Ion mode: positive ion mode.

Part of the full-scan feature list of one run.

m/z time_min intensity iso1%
480.727 18.42 1.4e1 -
265.877 18.42 3.0e0 -
154.969 18.43 1.6e1 -
171.985 18.43 7.1e0 -
154.998 18.43 2.7e1 -
112.958 18.43 1.4e1 -
117.961 18.43 7.1e0 -
129.960 18.43 5.1e0 -
151.949 18.45 3.0e0 -
111.531 18.45 2.0e0 -
151.954 18.46 5.1e0 -
131.935 18.47 5.6e0 -
363.795 18.48 1.4e1 -
105.951 18.48 7.1e0 -
176.971 18.49 5.1e0 -
163.943 18.50 1.1e1 -
149.958 18.50 6.3e0 -
100.507 18.51 7.1e0 -
378.787 18.51 3.0e0 -
112.955 18.53 8.0e0 -
146.943 18.54 1.7e1 -
101.964 18.54 6.1e0 -
421.782 18.54 3.0e0 -
102.094 18.55 5.1e0 -
415.750 18.55 3.0e0 -
238.370 18.55 3.0e0 -
485.713 18.55 2.0e0 -
130.007 18.55 2.0e0 -
410.783 18.56 6.1e0 -
101.940 18.56 3.0e0 -
193.923 18.57 1.3e1 -
137.966 18.57 6.1e0 -
154.972 18.58 1.5e1 -
158.003 18.60 7.1e0 -
106.997 18.61 6.1e0 -
100.972 18.61 3.2e0 -
111.019 18.62 6.1e0 -
116.949 18.62 5.1e0 -
103.962 18.62 3.0e0 -
408.795 18.63 2.0e1 -
100.936 18.64 1.3e1 -
420.802 18.64 4.1e0 -
159.971 18.65 2.8e1 -
156.967 18.65 1.4e1 -
117.964 18.65 4.1e0 -
111.970 18.66 1.1e1 -
208.947 18.66 3.0e0 -
102.010 18.66 3.0e0 -
185.986 18.67 5.1e0 -
451.778 18.67 4.1e0 -
136.956 18.67 4.1e0 -
338.844 18.69 4.1e0 -
103.959 18.69 4.1e0 -
172.007 18.70 5.1e0 -
129.952 18.70 5.1e0 -
258.892 18.71 3.4e1 -
154.966 18.71 1.0e1 -
114.969 18.72 1.6e1 -
408.804 18.72 1.3e1 -
158.000 18.72 8.1e0 -
115.965 18.73 7.1e0 -
102.095 18.73 6.1e0 -
146.943 18.74 2.5e1 -
116.954 18.74 6.1e0 -
102.016 18.75 4.1e0 -
128.037 18.75 3.0e0 -
103.957 18.76 3.0e0 -
186.957 18.77 3.1e1 -
139.971 18.77 2.9e1 -
110.981 18.78 3.0e0 -
258.890 18.79 2.9e1 -
159.970 18.79 2.0e1 -
193.923 18.79 8.1e0 -
146.940 18.80 1.7e1 -
156.968 18.81 9.1e0 -
135.951 18.82 2.6e1 -
119.939 18.82 2.0e0 -
183.970 18.82 3.0e0 -
302.848 18.83 2.0e0 -
143.963 18.84 3.4e1 -
146.945 18.84 1.7e1 -
176.974 18.84 2.0e0 -
101.941 18.85 4.1e0 -
106.994 18.85 4.1e0 -
137.968 18.86 6.1e0 -
129.953 18.87 4.1e0 -
213.906 18.87 4.1e0 -
149.031 18.87 3.3e0 -
338.862 18.87 3.0e0 -
107.954 18.89 1.7e1 -
103.958 18.89 5.1e0 -
131.944 18.91 4.1e0 -
111.026 18.92 4.1e0 -
184.983 18.93 1.0e1 -
126.978 18.93 3.0e0 -
182.961 18.93 7.4e0 -
153.966 18.93 7.1e0 -
186.002 18.93 2.0e0 -
143.963 18.94 3.0e1 -
102.090 18.95 5.1e0 -
146.940 18.96 1.8e1 -
129.961 18.96 2.0e0 -
258.895 18.98 2.4e1 -
100.930 18.98 1.1e1 -
111.033 18.99 4.1e0 -
135.947 19.00 3.5e1 -
116.953 19.00 6.1e0 -
137.968 19.01 5.1e0 -
208.951 19.01 4.1e0 -
246.862 19.02 1.2e1 -
140.959 19.02 6.1e0 -
182.965 19.03 1.3e1 -
408.796 19.04 1.5e1 -
102.953 19.04 2.0e0 -
186.963 19.06 2.8e1 -
146.938 19.06 1.3e1 -
141.004 19.08 3.0e0 -
246.864 19.09 1.3e1 -
101.937 19.09 3.0e0 -
159.967 19.09 1.3e1 -
147.942 19.10 5.1e0 -
191.930 19.10 3.0e0 -
111.969 19.12 5.1e0 -
241.891 19.13 1.8e1 -
126.958 19.14 4.1e0 -
142.993 19.15 7.0e0 -
100.963 19.15 3.0e0 -
186.963 19.15 2.9e1 -
103.967 19.15 2.0e0 -
142.961 19.16 1.4e1 -
163.941 19.20 2.2e1 -
453.792 19.20 7.1e0 -
101.963 19.20 6.1e0 -
186.959 19.21 3.4e1 -
159.965 19.21 1.7e1 -
221.069 19.21 2.0e0 -
512.810 19.24 4.1e0 -
112.962 19.25 5.1e0 -
196.915 19.25 2.0e0 -
303.880 19.25 5.1e0 -
245.871 19.25 3.0e0 -
125.972 19.27 3.0e0 -
224.070 19.27 2.0e0 -
100.933 19.28 7.1e0 -
130.968 19.30 3.1e1 -
115.941 19.31 3.0e0 -
139.971 19.31 1.8e1 -
149.961 19.31 3.0e0 -
101.976 19.31 3.0e0 -
110.017 19.32 2.0e0 -
129.046 19.33 4.1e0 -
107.953 19.34 2.1e1 -
115.966 19.34 5.7e0 -
265.877 19.34 3.0e0 -
142.965 19.35 1.6e1 -
145.934 19.36 3.3e1 -
163.943 19.36 2.1e1 -
112.959 19.36 6.9e0 -
187.966 19.37 7.1e0 -
135.949 19.39 3.2e1 -
118.944 19.39 3.0e1 -
258.891 19.39 1.5e1 -
114.969 19.39 8.1e0 -
108.962 19.40 3.0e0 -
